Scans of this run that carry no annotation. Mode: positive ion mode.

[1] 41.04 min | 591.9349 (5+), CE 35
```text
- 376.3087 ... 12
- 425.9885 ... 14
- 523.2479 ... 15
- 527.6719 ... 25
- 697.1934 ... 37
- 703.2373 ... 100
- 705.7954 ... 10
- 708.0683 ... 24
- 736.2883 ... 26
- 894.8425 ... 19
- 980.7683 ... 13
- 981.4641 ... 14
- 1923.5753 ... 21
- 1979.6277 ... 39
```

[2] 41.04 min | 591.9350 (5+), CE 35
```text
- 425.7452 ... 14
- 527.6342 ... 15
- 673.3008 ... 18
- 697.1736 ... 38
- 703.2221 ... 100
- 708.0858 ... 17
- 729.9193 ... 13
- 736.2553 ... 28
- 894.7905 ... 16
- 980.7793 ... 17
- 1954.3450 ... 18
- 1959.8029 ... 18
- 1980.5671 ... 14
- 1997.9465 ... 18
```

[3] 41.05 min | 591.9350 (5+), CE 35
```text
- 425.8708 ... 20
- 697.2320 ... 34
- 703.2545 ... 100
- 708.0297 ... 19
- 729.8604 ... 17
- 736.0586 ... 27
- 894.9023 ... 17
- 980.9326 ... 18
- 1870.7692 ... 32
- 1954.1570 ... 28
- 1964.7670 ... 18
- 1967.9491 ... 42
- 1988.8331 ... 37
- 1993.7980 ... 16
```

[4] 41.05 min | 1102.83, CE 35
```text
- 901.1505 ... 12
- 940.5133 ... 16
- 994.9055 ... 27
- 1037.0370 ... 13
- 1061.6143 ... 80
- 1064.8584 ... 10
- 1068.5693 ... 12
- 1071.5565 ... 14
- 1072.3740 ... 13
- 1074.8762 ... 28
- 1079.1814 ... 83
- 1080.3997 ... 24
- 1083.7135 ... 15
- 1086.4648 ... 100
```

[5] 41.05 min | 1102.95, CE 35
```text
- 976.8015 ... 13
- 1000.9370 ... 12
- 1024.9321 ... 12
- 1028.9668 ... 13
- 1032.9912 ... 35
- 1055.1970 ... 27
- 1057.4255 ... 14
- 1061.5186 ... 31
- 1067.3665 ... 12
- 1068.3439 ... 15
- 1071.3250 ... 15
- 1079.1067 ... 19
- 1083.6696 ... 12
- 1086.4669 ... 100
```

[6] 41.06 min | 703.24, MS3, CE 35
```text
- 511.5242 ... 36
- 512.4935 ... 20
- 514.6790 ... 13
- 526.5554 ... 33
- 571.1410 ... 18
- 574.5649 ... 19
- 595.6467 ... 22
- 646.4969 ... 14
- 655.2572 ... 23
- 660.4196 ... 43
- 669.0150 ... 54
- 681.0394 ... 29
- 685.6701 ... 21
- 691.2979 ... 100
```

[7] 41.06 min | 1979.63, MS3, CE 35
```text
- 1888.7969 ... 39
- 1902.9663 ... 5
- 1910.5745 ... 4
- 1926.8147 ... 4
- 1936.9568 ... 11
- 1939.4031 ... 12
- 1942.0684 ... 6
- 1946.6462 ... 24
- 1955.1519 ... 42
- 1958.6423 ... 100
- 1959.9316 ... 16
- 1966.1943 ... 70
- 1969.8320 ... 8
- 1970.9465 ... 10
```

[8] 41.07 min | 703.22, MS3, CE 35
```text
- 314.4360 ... 20
- 388.3348 ... 100
- 398.0795 ... 33
- 432.6813 ... 94
- 433.3543 ... 37
- 469.9625 ... 49
- 511.1651 ... 69
- 515.1369 ... 22
- 540.8763 ... 28
- 642.5679 ... 48
- 660.2324 ... 79
- 670.6461 ... 31
- 692.0613 ... 32
- 692.6663 ... 54
```

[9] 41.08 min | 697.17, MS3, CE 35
```text
- 243.1526 ... 18
- 432.0165 ... 29
- 518.0233 ... 19
- 524.3021 ... 14
- 526.8297 ... 26
- 553.9717 ... 22
- 605.2326 ... 100
- 639.5847 ... 22
- 640.5672 ... 38
- 649.1443 ... 42
- 654.2943 ... 61
- 660.4208 ... 68
- 681.1913 ... 22
- 686.3394 ... 19
```

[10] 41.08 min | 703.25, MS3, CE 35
```text
- 398.4265 ... 41
- 441.9686 ... 57
- 449.6016 ... 48
- 470.0226 ... 56
- 544.2733 ... 41
- 598.4462 ... 42
- 641.5485 ... 40
- 660.2516 ... 100
- 661.1451 ... 78
- 668.9803 ... 58
- 681.2430 ... 67
- 685.7300 ... 86
- 688.8845 ... 41
- 691.2892 ... 62
```

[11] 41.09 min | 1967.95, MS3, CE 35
```text
- 1825.5696 ... 9
- 1852.1724 ... 6
- 1864.0042 ... 44
- 1866.7014 ... 14
- 1885.8230 ... 7
- 1911.9514 ... 8
- 1921.5496 ... 9
- 1932.1370 ... 12
- 1934.2551 ... 13
- 1939.4421 ... 8
- 1951.8948 ... 22
- 1952.5627 ... 100
- 1954.5286 ... 25
- 1965.4822 ... 41
```

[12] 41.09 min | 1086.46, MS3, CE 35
```text
- 339.9807 ... 7
- 450.1787 ... 11
- 735.4635 ... 7
- 736.4418 ... 24
- 904.5541 ... 22
- 913.7537 ... 28
- 1008.2968 ... 42
- 1013.1663 ... 37
- 1019.1484 ... 14
- 1027.8682 ... 98
- 1053.7803 ... 21
- 1055.0996 ... 100
- 1069.4639 ... 40
- 1070.4177 ... 66
```

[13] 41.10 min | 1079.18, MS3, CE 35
```text
- 470.3704 ... 6
- 586.7208 ... 3
- 747.5447 ... 8
- 794.9615 ... 3
- 1054.7881 ... 100
- 1060.8289 ... 23
```

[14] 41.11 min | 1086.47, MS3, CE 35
```text
- 548.4768 ... 7
- 716.5074 ... 8
- 727.4499 ... 22
- 826.7823 ... 5
- 848.9980 ... 36
- 863.9514 ... 17
- 866.3209 ... 43
- 899.1504 ... 9
- 941.7770 ... 13
- 1007.1815 ... 7
- 1012.4973 ... 4
- 1054.8616 ... 100
- 1061.1345 ... 58
- 1069.9021 ... 74
```

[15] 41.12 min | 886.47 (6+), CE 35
```text
- 852.5228 ... 3
- 866.6028 ... 7
- 923.3777 ... 4
- 983.5961 ... 6
- 996.2275 ... 3
- 999.8430 ... 8
- 1003.4163 ... 100
- 1928.7029 ... 6
- 1970.7440 ... 8
- 1974.6355 ... 3
- 1982.5764 ... 8
- 1983.2971 ... 4
- 1992.2628 ... 2
- 1999.8478 ... 2
```

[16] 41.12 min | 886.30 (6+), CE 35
```text
- 859.6784 ... 6
- 871.3133 ... 7
- 996.3601 ... 12
- 999.6924 ... 9
- 1003.3743 ... 100
- 1826.7413 ... 12
- 1870.9423 ... 17
- 1929.7369 ... 13
- 1959.6759 ... 12
- 1971.7743 ... 6
- 1978.9366 ... 18
- 1984.5270 ... 7
- 1989.6417 ... 6
- 1994.0564 ... 23
```

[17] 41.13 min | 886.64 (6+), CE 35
```text
- 300.2045 ... 1
- 852.6794 ... 3
- 866.5736 ... 2
- 923.5927 ... 4
- 983.7189 ... 5
- 996.4634 ... 4
- 1000.0172 ... 4
- 1003.5896 ... 100
- 1005.4626 ... 1
- 1052.5863 ... 1
- 1855.4967 ... 6
- 1909.3201 ... 1
- 1947.8181 ... 2
- 1980.0710 ... 4
```

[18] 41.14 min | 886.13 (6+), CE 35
```text
- 866.1926 ... 19
- 996.2480 ... 17
- 1003.3388 ... 28
- 1926.6622 ... 14
- 1953.3922 ... 91
- 1955.5695 ... 41
- 1969.5463 ... 79
- 1971.9313 ... 26
- 1984.3021 ... 19
- 1989.9592 ... 94
- 1991.5023 ... 100
- 1992.3694 ... 86
- 1997.1427 ... 71
- 1997.8362 ... 16
```

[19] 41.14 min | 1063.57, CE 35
```text
- 930.2220 ... 39
- 951.9196 ... 26
- 957.8386 ... 27
- 961.5165 ... 15
- 976.5985 ... 16
- 977.5969 ... 14
- 996.0183 ... 33
- 996.6812 ... 24
- 999.9982 ... 38
- 1003.6003 ... 100
- 1022.9141 ... 20
- 1045.6223 ... 67
- 1046.5272 ... 34
- 1052.1969 ... 40
```

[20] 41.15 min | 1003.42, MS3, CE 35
```text
- 777.9215 ... 38
- 912.0466 ... 30
- 930.3438 ... 63
- 943.2988 ... 43
- 957.7616 ... 45
- 961.0562 ... 50
- 965.7766 ... 68
- 971.0884 ... 26
- 973.7892 ... 19
- 976.5419 ... 100
- 983.6023 ... 24
- 987.3564 ... 39
- 989.0587 ... 37
- 990.8884 ... 34
```

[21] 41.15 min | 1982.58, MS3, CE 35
```text
- 1886.0740 ... 6
- 1893.3420 ... 6
- 1915.8542 ... 14
- 1929.1162 ... 7
- 1943.9600 ... 19
- 1948.1995 ... 100
- 1956.0312 ... 12
- 1961.5249 ... 26
- 1962.7378 ... 41
- 1963.7292 ... 12
- 1970.1233 ... 79
- 1971.8813 ... 26
- 1973.0696 ... 5
- 1978.3542 ... 9
```

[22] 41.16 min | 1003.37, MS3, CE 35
```text
- 824.4305 ... 28
- 903.6018 ... 59
- 912.3820 ... 24
- 918.4561 ... 26
- 921.2133 ... 24
- 930.3215 ... 56
- 942.2721 ... 33
- 943.3368 ... 39
- 951.7727 ... 72
- 957.7324 ... 48
- 965.7815 ... 100
- 971.6354 ... 75
- 976.6967 ... 68
- 983.7274 ... 39
```

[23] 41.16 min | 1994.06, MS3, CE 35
```text
- 1856.5967 ... 22
- 1881.5164 ... 100
- 1913.3079 ... 53
- 1920.6482 ... 30
- 1926.7239 ... 28
- 1929.1072 ... 15
- 1945.0745 ... 12
- 1950.7449 ... 18
- 1954.7258 ... 24
- 1956.3757 ... 33
- 1974.9036 ... 12
- 1983.3494 ... 11
- 1989.4929 ... 73
- 1990.8313 ... 14
```

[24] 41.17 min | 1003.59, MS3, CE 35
```text
- 912.0751 ... 25
- 916.0637 ... 29
- 930.1028 ... 37
- 951.7797 ... 28
- 953.8890 ... 37
- 957.7048 ... 65
- 965.4907 ... 21
- 966.7684 ... 18
- 971.4265 ... 29
- 976.3691 ... 100
- 980.1151 ... 30
- 983.6173 ... 49
- 987.4180 ... 45
- 989.9104 ... 25
```

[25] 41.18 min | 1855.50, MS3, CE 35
```text
- 1436.3923 ... 4
- 1636.9698 ... 3
- 1691.5858 ... 4
- 1701.3145 ... 3
- 1767.8927 ... 34
- 1785.6500 ... 5
- 1786.7473 ... 3
- 1820.6295 ... 3
- 1823.0819 ... 4
- 1831.1039 ... 5
- 1832.2059 ... 5
- 1833.1583 ... 12
- 1839.6525 ... 100
- 1848.0619 ... 8
```

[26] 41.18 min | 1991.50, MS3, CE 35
```text
- 1881.5610 ... 21
- 1904.2029 ... 71
- 1923.6204 ... 14
- 1946.6885 ... 35
- 1948.2598 ... 14
- 1968.1428 ... 64
- 1969.4392 ... 35
- 1970.7971 ... 25
- 1977.7151 ... 24
- 1978.9993 ... 100
- 1982.3792 ... 65
- 1984.0991 ... 15
- 1987.2312 ... 71
- 1988.5293 ... 23
```

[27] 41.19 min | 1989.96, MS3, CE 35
```text
- 1872.2903 ... 50
- 1894.4055 ... 29
- 1897.5576 ... 22
- 1911.4280 ... 17
- 1929.0251 ... 33
- 1935.2700 ... 15
- 1952.4272 ... 43
- 1954.2910 ... 96
- 1957.0183 ... 57
- 1972.0945 ... 34
- 1976.3479 ... 46
- 1981.2188 ... 18
- 1983.1826 ... 100
- 1985.8206 ... 13
```

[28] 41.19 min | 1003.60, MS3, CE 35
```text
- 790.1460 ... 28
- 816.3558 ... 32
- 862.0723 ... 31
- 867.0270 ... 10
- 925.6144 ... 24
- 930.3773 ... 34
- 931.3088 ... 100
- 943.2952 ... 28
- 951.8767 ... 100
- 955.8453 ... 47
- 966.1533 ... 72
- 967.9385 ... 50
```

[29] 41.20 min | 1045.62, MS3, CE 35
```text
- 492.7873 ... 44
- 605.3291 ... 14
- 623.4484 ... 40
- 835.8513 ... 33
- 893.0510 ... 49
- 916.6936 ... 39
- 992.4048 ... 52
- 1004.7642 ... 23
- 1008.2382 ... 56
- 1010.8488 ... 17
- 1013.6829 ... 60
- 1017.0640 ... 58
- 1022.1534 ... 100
- 1023.7156 ... 16
```

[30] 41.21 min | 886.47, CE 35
```text
- 300.1851 ... 63
- 301.1445 ... 10
- 631.3864 ... 10
- 700.5996 ... 5
- 787.3527 ... 7
- 799.5246 ... 12
- 836.4654 ... 60
- 848.5052 ... 13
- 852.6464 ... 100
- 853.4263 ... 29
- 863.2189 ... 6
- 866.7618 ... 81
- 867.6653 ... 40
- 871.4095 ... 79
```

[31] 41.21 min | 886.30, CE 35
```text
- 300.2768 ... 23
- 504.3207 ... 16
- 630.7805 ... 21
- 638.6953 ... 34
- 709.4401 ... 44
- 749.2115 ... 16
- 751.6282 ... 23
- 828.3817 ... 35
- 836.0623 ... 48
- 846.6656 ... 53
- 849.2365 ... 31
- 861.9211 ... 39
- 863.7243 ... 29
- 871.4529 ... 100
```

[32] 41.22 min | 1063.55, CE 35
```text
- 930.3273 ... 54
- 951.8737 ... 37
- 957.5464 ... 36
- 958.2917 ... 32
- 971.7212 ... 20
- 983.8586 ... 17
- 996.3628 ... 44
- 999.6777 ... 53
- 1001.2097 ... 26
- 1003.2998 ... 82
- 1023.0997 ... 33
- 1045.6550 ... 75
- 1046.6073 ... 33
- 1052.2219 ... 100
```

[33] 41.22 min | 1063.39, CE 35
```text
- 930.3518 ... 55
- 951.6313 ... 45
- 957.7102 ... 40
- 979.8237 ... 14
- 996.0797 ... 24
- 997.7368 ... 29
- 999.7806 ... 39
- 1001.1102 ... 14
- 1003.3767 ... 100
- 1022.7478 ... 48
- 1040.7797 ... 17
- 1045.5853 ... 91
- 1046.5488 ... 33
- 1052.1006 ... 62
```

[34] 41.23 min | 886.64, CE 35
```text
- 300.2605 ... 51
- 613.4822 ... 11
- 700.3494 ... 10
- 701.8922 ... 7
- 730.0970 ... 7
- 788.1657 ... 10
- 790.1533 ... 8
- 836.3977 ... 7
- 848.0559 ... 11
- 852.5873 ... 50
- 862.5750 ... 9
- 863.6127 ... 16
- 866.9880 ... 48
- 871.4609 ... 100
```

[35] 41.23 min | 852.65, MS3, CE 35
```text
- 496.7736 ... 30
- 539.5079 ... 12
- 624.2266 ... 13
- 710.3510 ... 37
- 833.9460 ... 31
- 834.5853 ... 100
```

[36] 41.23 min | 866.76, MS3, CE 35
```text
- 554.5726 ... 18
- 756.0568 ... 100
```

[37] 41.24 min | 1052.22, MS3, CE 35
```text
- 453.5511 ... 24
- 676.2595 ... 35
- 682.1929 ... 12
- 789.8420 ... 13
- 793.4041 ... 7
- 824.1141 ... 21
- 900.5859 ... 100
- 903.4601 ... 22
- 927.7716 ... 31
- 948.2524 ... 29
- 979.1191 ... 36
- 990.4294 ... 10
- 1009.7634 ... 8
- 1024.7180 ... 30
```

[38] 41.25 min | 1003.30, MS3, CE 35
```text
- 881.7142 ... 16
- 889.4504 ... 44
- 930.0762 ... 100
- 970.5341 ... 42
```

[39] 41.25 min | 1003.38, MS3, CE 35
```text
- 597.6024 ... 49
- 690.9708 ... 22
- 796.9427 ... 55
- 868.5706 ... 66
- 926.7383 ... 61
- 930.1516 ... 100
- 955.2432 ... 44
- 958.0770 ... 24
- 960.9333 ... 54
```

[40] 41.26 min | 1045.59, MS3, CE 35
```text
- 626.4313 ... 20
- 912.5164 ... 12
- 927.9987 ... 11
- 942.4569 ... 52
- 945.9290 ... 14
- 952.2506 ... 31
- 962.1597 ... 19
- 977.0979 ... 16
- 981.4775 ... 29
- 983.5593 ... 11
- 1009.3422 ... 17
- 1018.5872 ... 100
- 1021.8860 ... 57
- 1028.0797 ... 45
```

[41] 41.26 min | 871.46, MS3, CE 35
```text
- 462.1809 ... 45
- 512.1019 ... 36
- 532.7083 ... 69
- 690.8029 ... 66
- 824.5430 ... 22
- 848.2305 ... 100
```

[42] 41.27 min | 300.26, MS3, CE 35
```text
- 183.2709 ... 22
- 202.8874 ... 14
- 211.1020 ... 100
```

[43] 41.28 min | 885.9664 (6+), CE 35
```text
- 300.2241 ... 2
- 923.2798 ... 6
- 983.6191 ... 8
- 996.2803 ... 4
- 999.8535 ... 4
- 1003.3845 ... 100
- 1004.2999 ... 3
- 1944.7029 ... 4
- 1975.9249 ... 2
- 1978.0746 ... 5
- 1980.5216 ... 3
- 1986.7489 ... 7
- 1989.1057 ... 9
- 1999.4523 ... 11
```

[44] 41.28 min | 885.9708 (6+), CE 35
```text
- 923.0845 ... 8
- 983.4299 ... 12
- 996.2149 ... 10
- 999.7457 ... 8
- 1003.2973 ... 100
- 1881.3715 ... 7
- 1917.7885 ... 7
- 1952.0719 ... 17
- 1969.9694 ... 71
- 1976.6008 ... 12
- 1983.8871 ... 9
- 1990.8461 ... 33
- 1993.0460 ... 31
- 1996.7321 ... 7
```

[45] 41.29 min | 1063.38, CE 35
```text
- 930.4972 ... 49
- 951.4648 ... 28
- 952.2501 ... 33
- 957.8748 ... 38
- 996.3599 ... 91
- 999.9539 ... 81
- 1001.4160 ... 34
- 1002.9268 ... 18
- 1003.5430 ... 100
- 1022.8934 ... 33
- 1040.6891 ... 27
- 1045.4946 ... 78
- 1046.5522 ... 60
- 1052.1914 ... 82
```

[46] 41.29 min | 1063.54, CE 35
```text
- 930.2838 ... 69
- 951.8706 ... 39
- 957.7111 ... 40
- 976.3867 ... 40
- 983.6455 ... 27
- 996.1641 ... 40
- 1001.1764 ... 29
- 1003.5215 ... 100
- 1023.0513 ... 65
- 1042.1809 ... 24
- 1045.3779 ... 43
- 1046.1036 ... 66
- 1051.9993 ... 58
- 1052.6841 ... 28
```

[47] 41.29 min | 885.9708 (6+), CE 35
```text
- 300.1276 ... 2
- 871.2894 ... 3
- 923.4008 ... 5
- 983.8082 ... 6
- 996.3174 ... 5
- 999.7971 ... 4
- 1003.4946 ... 100
- 1052.1604 ... 2
- 1878.6996 ... 2
- 1931.8251 ... 2
- 1951.0387 ... 4
- 1966.8068 ... 1
- 1986.8114 ... 2
- 1991.4719 ... 2
```

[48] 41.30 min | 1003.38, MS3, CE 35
```text
- 866.8907 ... 100
- 908.7728 ... 50
- 912.2003 ... 43
- 925.2194 ... 59
- 930.5338 ... 33
- 950.7693 ... 42
- 953.6804 ... 77
- 957.6553 ... 74
- 971.3450 ... 48
- 976.3828 ... 85
- 977.5579 ... 35
- 983.5461 ... 41
- 986.8683 ... 42
- 988.9794 ... 84
```

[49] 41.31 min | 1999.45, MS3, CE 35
```text
- 1897.3057 ... 52
- 1901.1790 ... 9
- 1909.1912 ... 36
- 1916.4233 ... 15
- 1956.1902 ... 27
- 1963.2800 ... 61
- 1965.4956 ... 83
- 1969.7502 ... 17
- 1979.0852 ... 20
- 1981.3679 ... 28
- 1986.1311 ... 23
- 1991.2703 ... 8
- 1992.2222 ... 44
- 1995.8699 ... 100
```

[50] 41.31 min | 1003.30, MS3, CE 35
```text
- 371.1916 ... 30
- 854.4586 ... 33
- 921.6036 ... 47
- 951.8154 ... 100
- 957.4648 ... 67
```

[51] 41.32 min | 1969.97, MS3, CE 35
```text
- 1868.9663 ... 18
- 1875.8059 ... 44
- 1882.6445 ... 19
- 1915.1221 ... 24
- 1924.7410 ... 10
- 1930.5796 ... 32
- 1932.1726 ... 100
- 1942.3499 ... 16
- 1952.1914 ... 12
- 1955.2539 ... 35
- 1956.5815 ... 61
- 1964.7087 ... 17
- 1965.4612 ... 31
- 1966.8896 ... 60
```

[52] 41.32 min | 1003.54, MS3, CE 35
```text
- 308.3061 ... 8
- 637.5714 ... 21
- 681.1481 ... 75
- 725.4158 ... 22
- 898.6960 ... 25
- 929.4260 ... 62
- 930.5845 ... 20
- 960.7108 ... 27
- 971.5552 ... 100
```

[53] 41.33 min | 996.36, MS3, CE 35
```text
- 634.8785 ... 8
- 724.7498 ... 24
- 850.7820 ... 15
- 889.6422 ... 26
- 912.4155 ... 31
- 973.1104 ... 100
```

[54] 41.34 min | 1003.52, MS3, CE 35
```text
- 509.6560 ... 22
- 568.2407 ... 17
- 815.0759 ... 9
- 877.1602 ... 40
- 889.0573 ... 21
- 899.5542 ... 18
- 916.2051 ... 8
- 925.5105 ... 8
- 928.1031 ... 14
- 930.8911 ... 20
- 948.4729 ... 11
- 952.7332 ... 17
- 957.3251 ... 100
- 978.3695 ... 25
```

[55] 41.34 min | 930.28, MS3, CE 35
```text
- 436.7822 ... 17
- 495.4702 ... 13
- 729.5901 ... 14
- 777.7542 ... 11
- 780.6545 ... 16
- 824.2900 ... 15
- 828.0804 ... 9
- 848.9648 ... 14
- 872.5529 ... 14
- 881.4017 ... 20
- 892.3019 ... 13
- 894.8475 ... 15
- 912.4407 ... 100
- 916.7938 ... 11
```

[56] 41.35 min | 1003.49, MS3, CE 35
```text
- 867.2816 ... 45
- 881.2942 ... 50
- 903.7328 ... 38
- 912.2512 ... 37
- 916.6499 ... 41
- 930.3593 ... 39
- 957.3827 ... 96
- 961.5032 ... 50
- 965.8030 ... 100
- 966.6969 ... 50
- 976.5786 ... 100
- 979.9802 ... 37
- 983.6479 ... 41
- 988.9531 ... 49
```

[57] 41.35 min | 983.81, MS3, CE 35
```text
- 511.1103 ... 41
- 577.9298 ... 53
- 694.1876 ... 71
- 862.8488 ... 53
- 871.6791 ... 12
- 900.4479 ... 16
- 914.9564 ... 93
- 916.5306 ... 76
- 934.4714 ... 93
- 949.4044 ... 100
- 952.8546 ... 28
- 953.9000 ... 97
- 958.0166 ... 53
- 965.9149 ... 67
```

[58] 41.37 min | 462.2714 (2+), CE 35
```text
- 183.1281 ... 2
- 211.1194 ... 3
- 357.3449 ... 8
- 383.1693 ... 1
- 396.9065 ... 2
- 405.9456 ... 100
- 406.7934 ... 1
- 451.3385 ... 4
- 550.4940 ... 5
- 551.4030 ... 1
- 713.4913 ... 28
- 714.6353 ... 8
- 810.5740 ... 12
- 811.5705 ... 5
```

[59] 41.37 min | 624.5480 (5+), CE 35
```text
- 426.0941 ... 24
- 568.4407 ... 35
- 588.7448 ... 67
- 697.2685 ... 19
- 713.7856 ... 14
- 746.5009 ... 18
- 751.5910 ... 17
- 757.3005 ... 73
- 758.0070 ... 100
- 790.5571 ... 35
- 828.9725 ... 16
- 980.9050 ... 21
- 1937.9161 ... 18
- 1999.2052 ... 15
```

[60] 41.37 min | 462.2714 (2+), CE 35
```text
- 211.1133 ... 6
- 357.3596 ... 15
- 374.2123 ... 2
- 397.0068 ... 3
- 405.8609 ... 100
- 406.4743 ... 44
- 451.3544 ... 7
- 550.4501 ... 7
- 551.4340 ... 3
- 713.5176 ... 38
- 714.4955 ... 13
- 715.5769 ... 2
- 810.5388 ... 18
- 811.4821 ... 8
```

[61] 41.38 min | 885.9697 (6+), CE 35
```text
- 840.7851 ... 8
- 866.5041 ... 11
- 868.5790 ... 17
- 928.3430 ... 12
- 983.4072 ... 14
- 996.3101 ... 18
- 1003.3330 ... 100
- 1021.1784 ... 15
- 1052.2422 ... 9
- 1213.4742 ... 8
- 1941.2948 ... 11
- 1980.1251 ... 9
- 1981.6227 ... 60
- 1996.3639 ... 8
```

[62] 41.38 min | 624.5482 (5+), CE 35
```text
- 568.6068 ... 21
- 588.7872 ... 40
- 592.3190 ... 6
- 696.9594 ... 11
- 714.0731 ... 9
- 735.5256 ... 6
- 746.9814 ... 6
- 751.6306 ... 9
- 757.6605 ... 100
- 790.3454 ... 11
- 791.0330 ... 6
- 828.9339 ... 6
- 981.4238 ... 9
- 1985.8868 ... 7
```

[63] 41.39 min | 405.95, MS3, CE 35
```text
- 135.9685 ... 4
- 233.0988 ... 92
- 234.1689 ... 8
- 258.8336 ... 2
- 261.0085 ... 100
- 262.1005 ... 8
- 326.4922 ... 8
- 340.3793 ... 16
- 349.3640 ... 49
- 357.5692 ... 8
- 360.1963 ... 19
- 382.7533 ... 9
- 397.0558 ... 14
- 397.7122 ... 2
```

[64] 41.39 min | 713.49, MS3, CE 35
```text
- 235.1567 ... 13
- 263.0219 ... 16
- 275.2689 ... 13
- 391.4297 ... 26
- 402.2147 ... 48
- 419.2987 ... 65
- 420.4747 ... 14
- 434.4106 ... 43
- 537.5700 ... 17
- 554.4184 ... 17
- 582.4326 ... 42
- 600.4070 ... 100
- 678.4296 ... 52
- 696.0456 ... 18
```

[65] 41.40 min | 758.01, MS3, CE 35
```text
- 314.2781 ... 7
- 377.5742 ... 8
- 523.9700 ... 9
- 527.0447 ... 15
- 531.5439 ... 29
- 654.6068 ... 17
- 669.3550 ... 11
- 685.8188 ... 11
- 691.2916 ... 66
- 697.1761 ... 100
- 697.9617 ... 24
- 702.9052 ... 20
- 737.6415 ... 7
- 745.5424 ... 19
```

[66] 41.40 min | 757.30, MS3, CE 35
```text
- 599.5099 ... 6
- 624.6426 ... 8
- 639.5382 ... 6
- 648.7696 ... 10
- 653.2628 ... 6
- 669.2260 ... 11
- 690.9559 ... 36
- 691.5569 ... 21
- 697.1950 ... 100
- 702.9438 ... 19
- 725.9355 ... 7
- 741.3328 ... 9
- 745.3560 ... 21
- 746.5119 ... 8
```

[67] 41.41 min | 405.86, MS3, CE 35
```text
- 135.9993 ... 6
- 233.1090 ... 100
- 234.1993 ... 5
- 261.1364 ... 84
- 262.1829 ... 11
- 315.0408 ... 3
- 326.3180 ... 9
- 340.1964 ... 9
- 340.8241 ... 9
- 349.4184 ... 44
- 360.1371 ... 6
- 376.2524 ... 4
- 383.0303 ... 25
- 397.0736 ... 12
```

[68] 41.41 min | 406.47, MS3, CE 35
```text
- 233.1222 ... 100
- 234.2812 ... 14
- 261.0099 ... 81
- 262.1085 ... 14
- 295.2223 ... 5
- 327.6560 ... 5
- 332.2433 ... 4
- 340.2075 ... 19
- 340.9515 ... 20
- 349.4494 ... 69
- 350.2029 ... 7
- 360.0125 ... 10
- 383.0386 ... 22
- 396.8807 ... 27
```

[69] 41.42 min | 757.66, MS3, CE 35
```text
- 527.1600 ... 5
- 587.5453 ... 5
- 605.5447 ... 8
- 640.4177 ... 5
- 652.5366 ... 6
- 669.3168 ... 17
- 684.9444 ... 6
- 691.2821 ... 39
- 697.0222 ... 100
- 697.8151 ... 13
- 703.4107 ... 13
- 737.7393 ... 9
- 745.5305 ... 17
- 746.4862 ... 7
```

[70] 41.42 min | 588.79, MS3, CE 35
```text
- 310.2968 ... 18
- 361.4381 ... 70
- 368.1359 ... 21
- 376.3589 ... 82
- 379.3225 ... 21
- 409.4690 ... 24
- 412.2766 ... 40
- 425.9072 ... 58
- 441.7408 ... 45
- 461.3032 ... 39
- 496.6863 ... 29
- 499.3016 ... 28
- 523.0736 ... 100
- 567.9651 ... 19
```

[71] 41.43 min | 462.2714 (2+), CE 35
```text
- 183.0874 ... 2
- 211.0886 ... 4
- 261.1158 ... 1
- 357.4398 ... 8
- 374.2866 ... 1
- 405.9244 ... 100
- 407.2533 ... 3
- 451.4460 ... 4
- 550.4644 ... 6
- 551.4306 ... 2
- 713.5057 ... 29
- 714.5345 ... 9
- 810.5324 ... 15
- 811.6282 ... 6
```

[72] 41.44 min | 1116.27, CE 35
```text
- 904.2438 ... 8
- 1001.1101 ... 9
- 1032.7623 ... 10
- 1033.5173 ... 17
- 1034.7057 ... 13
- 1059.3391 ... 10
- 1061.3933 ... 27
- 1068.5774 ... 8
- 1079.2949 ... 36
- 1080.2952 ... 8
- 1083.3851 ... 23
- 1093.8767 ... 11
- 1097.0142 ... 15
- 1099.7700 ... 100
```

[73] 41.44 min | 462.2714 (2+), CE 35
```text
- 211.0868 ... 4
- 357.3229 ... 7
- 358.0365 ... 1
- 396.9365 ... 2
- 405.9821 ... 100
- 406.9078 ... 7
- 451.4542 ... 4
- 452.3788 ... 1
- 550.4462 ... 6
- 551.5928 ... 2
- 713.5239 ... 25
- 714.5157 ... 10
- 810.5613 ... 15
- 811.5656 ... 4
```

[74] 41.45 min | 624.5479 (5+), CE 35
```text
- 425.9552 ... 9
- 568.4730 ... 25
- 588.8540 ... 38
- 697.0156 ... 8
- 714.0532 ... 12
- 725.2977 ... 6
- 735.5008 ... 8
- 746.6292 ... 12
- 751.5811 ... 9
- 757.6180 ... 100
- 790.6155 ... 22
- 980.7827 ... 10
- 1986.8430 ... 7
- 1989.3759 ... 10
```

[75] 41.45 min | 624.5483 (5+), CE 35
```text
- 309.9912 ... 9
- 376.4986 ... 9
- 568.5455 ... 34
- 588.7449 ... 49
- 697.6779 ... 9
- 714.1136 ... 13
- 735.6454 ... 8
- 751.6305 ... 8
- 757.5938 ... 100
- 790.5336 ... 31
- 828.8504 ... 12
- 894.9724 ... 8
- 1976.0406 ... 11
- 1983.9733 ... 15
```

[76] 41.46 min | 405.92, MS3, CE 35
```text
- 135.8039 ... 2
- 233.0866 ... 100
- 234.1776 ... 10
- 258.9797 ... 3
- 261.0526 ... 82
- 262.2227 ... 3
- 295.4602 ... 3
- 326.3958 ... 25
- 340.2257 ... 14
- 349.3915 ... 41
- 360.1846 ... 8
- 383.0023 ... 15
- 396.7619 ... 13
- 397.3820 ... 4
```

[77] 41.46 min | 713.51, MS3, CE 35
```text
- 235.0346 ... 20
- 303.2672 ... 9
- 402.2407 ... 35
- 419.3088 ... 100
- 434.3226 ... 41
- 554.2507 ... 25
- 565.5663 ... 16
- 582.4527 ... 35
- 599.9008 ... 24
- 600.5025 ... 74
- 601.3773 ... 11
- 678.5052 ... 49
- 679.4639 ... 12
- 696.3776 ... 13
```

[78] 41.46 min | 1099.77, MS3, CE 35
```text
- 726.5188 ... 13
- 779.4618 ... 15
- 855.0004 ... 12
- 936.6965 ... 20
- 940.3792 ... 22
- 946.1179 ... 9
- 973.6226 ... 10
- 985.4192 ... 23
- 1036.6567 ... 23
- 1049.1108 ... 15
- 1061.6415 ... 50
- 1077.6279 ... 66
- 1079.0664 ... 46
- 1083.2703 ... 100
```

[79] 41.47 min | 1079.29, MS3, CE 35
```text
- 663.2726 ... 8
- 769.2570 ... 11
- 887.7831 ... 6
- 942.8716 ... 8
- 983.7922 ... 22
- 992.9104 ... 4
- 1022.6497 ... 6
- 1030.0647 ... 14
- 1045.9492 ... 17
- 1047.2269 ... 22
- 1052.9039 ... 12
- 1054.7683 ... 100
- 1057.1754 ... 6
- 1059.4910 ... 5
```

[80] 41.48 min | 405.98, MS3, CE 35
```text
- 135.9292 ... 5
- 233.0656 ... 100
- 234.1855 ... 12
- 261.1079 ... 82
- 262.1389 ... 6
- 295.1640 ... 4
- 326.4452 ... 11
- 340.3908 ... 33
- 349.3708 ... 62
- 357.3197 ... 3
- 360.2345 ... 16
- 382.8871 ... 15
- 383.5223 ... 4
- 396.7888 ... 11
```

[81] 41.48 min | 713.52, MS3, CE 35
```text
- 321.4111 ... 14
- 402.2367 ... 27
- 419.4037 ... 73
- 420.5980 ... 12
- 434.3395 ... 59
- 537.3327 ... 24
- 554.4084 ... 17
- 565.5181 ... 19
- 582.4232 ... 60
- 600.4276 ... 100
- 601.2557 ... 12
- 678.4952 ... 55
- 679.6443 ... 13
- 696.5794 ... 12
```

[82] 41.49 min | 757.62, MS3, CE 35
```text
- 310.1535 ... 16
- 639.5526 ... 12
- 668.9526 ... 21
- 691.1299 ... 61
- 692.0973 ... 19
- 696.9752 ... 100
- 697.7241 ... 74
- 703.3187 ... 29
- 707.6808 ... 13
- 711.7715 ... 19
- 725.2130 ... 19
- 741.4899 ... 12
- 743.8332 ... 18
- 745.9896 ... 22
```

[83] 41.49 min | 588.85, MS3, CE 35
```text
- 239.0088 ... 14
- 319.2380 ... 15
- 362.0103 ... 13
- 376.6379 ... 21
- 412.4583 ... 12
- 426.0553 ... 41
- 431.8283 ... 13
- 479.3652 ... 55
- 484.3284 ... 12
- 505.3636 ... 34
- 511.3028 ... 12
- 523.2709 ... 100
- 573.4171 ... 11
- 582.3610 ... 14
```

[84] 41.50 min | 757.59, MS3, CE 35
```text
- 470.6382 ... 10
- 483.8888 ... 10
- 505.5419 ... 5
- 624.4581 ... 6
- 653.1458 ... 11
- 659.4940 ... 11
- 669.3392 ... 8
- 691.5359 ... 16
- 697.1727 ... 100
- 698.8070 ... 4
- 725.7198 ... 12
- 730.9628 ... 5
- 731.8100 ... 6
- 745.4547 ... 11
```

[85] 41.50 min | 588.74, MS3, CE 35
```text
- 223.2297 ... 13
- 309.7715 ... 12
- 359.2845 ... 22
- 361.3865 ... 13
- 376.4964 ... 36
- 380.0821 ... 27
- 397.4131 ... 14
- 413.3319 ... 31
- 426.1577 ... 73
- 442.1224 ... 22
- 471.7798 ... 14
- 515.9365 ... 15
- 523.2608 ... 100
- 527.4878 ... 22
```

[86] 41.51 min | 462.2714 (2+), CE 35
```text
- 183.0945 ... 2
- 211.1164 ... 3
- 357.4156 ... 8
- 374.3242 ... 2
- 396.8828 ... 2
- 405.9685 ... 100
- 407.0039 ... 2
- 451.3766 ... 3
- 550.4086 ... 7
- 551.3812 ... 2
- 713.5165 ... 27
- 714.5846 ... 9
- 810.5596 ... 12
- 811.6671 ... 5
```

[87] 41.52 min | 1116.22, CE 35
```text
- 968.8563 ... 12
- 1000.9569 ... 15
- 1033.3235 ... 26
- 1034.5616 ... 11
- 1036.9285 ... 12
- 1059.7042 ... 9
- 1061.2683 ... 26
- 1061.8895 ... 11
- 1068.0911 ... 11
- 1079.2578 ... 36
- 1082.9337 ... 10
- 1094.3987 ... 11
- 1096.7709 ... 25
- 1099.7759 ... 100
```

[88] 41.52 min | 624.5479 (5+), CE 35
```text
- 376.4713 ... 11
- 568.5286 ... 31
- 588.7812 ... 30
- 696.9534 ... 8
- 713.9310 ... 15
- 725.1785 ... 7
- 751.4365 ... 9
- 757.5433 ... 100
- 758.2959 ... 19
- 790.6323 ... 18
- 828.9970 ... 13
- 980.9111 ... 13
- 1952.4005 ... 9
- 1955.2301 ... 8
```

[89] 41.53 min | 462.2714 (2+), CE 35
```text
- 211.0799 ... 3
- 357.4225 ... 8
- 396.7917 ... 2
- 406.0143 ... 100
- 406.9516 ... 5
- 451.5796 ... 2
- 550.4178 ... 3
- 551.4837 ... 2
- 713.5095 ... 28
- 714.5101 ... 9
- 715.5117 ... 1
- 810.5303 ... 12
- 811.5168 ... 7
- 812.6130 ... 2
```

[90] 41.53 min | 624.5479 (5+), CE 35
```text
- 310.1733 ... 11
- 376.4265 ... 12
- 425.9518 ... 14
- 568.5352 ... 35
- 588.7897 ... 55
- 697.1845 ... 21
- 713.8144 ... 14
- 746.5845 ... 14
- 751.4577 ... 14
- 757.2040 ... 63
- 757.8615 ... 100
- 790.5181 ... 21
- 828.7890 ... 11
- 981.0081 ... 18
```

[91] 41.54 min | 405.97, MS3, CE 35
```text
- 136.1189 ... 4
- 233.2058 ... 98
- 234.1335 ... 7
- 256.3419 ... 6
- 258.9526 ... 6
- 261.0386 ... 100
- 261.8603 ... 9
- 326.7527 ... 6
- 340.4234 ... 24
- 349.3145 ... 29
- 349.9825 ... 19
- 360.2084 ... 28
- 382.7065 ... 13
- 383.3764 ... 8
```

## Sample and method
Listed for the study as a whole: food metagenome, blank sample
Acquired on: LTQ-FT (Thermo Fisher Scientific)
Run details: organism: food metagenome; food: Liquid milk
Study: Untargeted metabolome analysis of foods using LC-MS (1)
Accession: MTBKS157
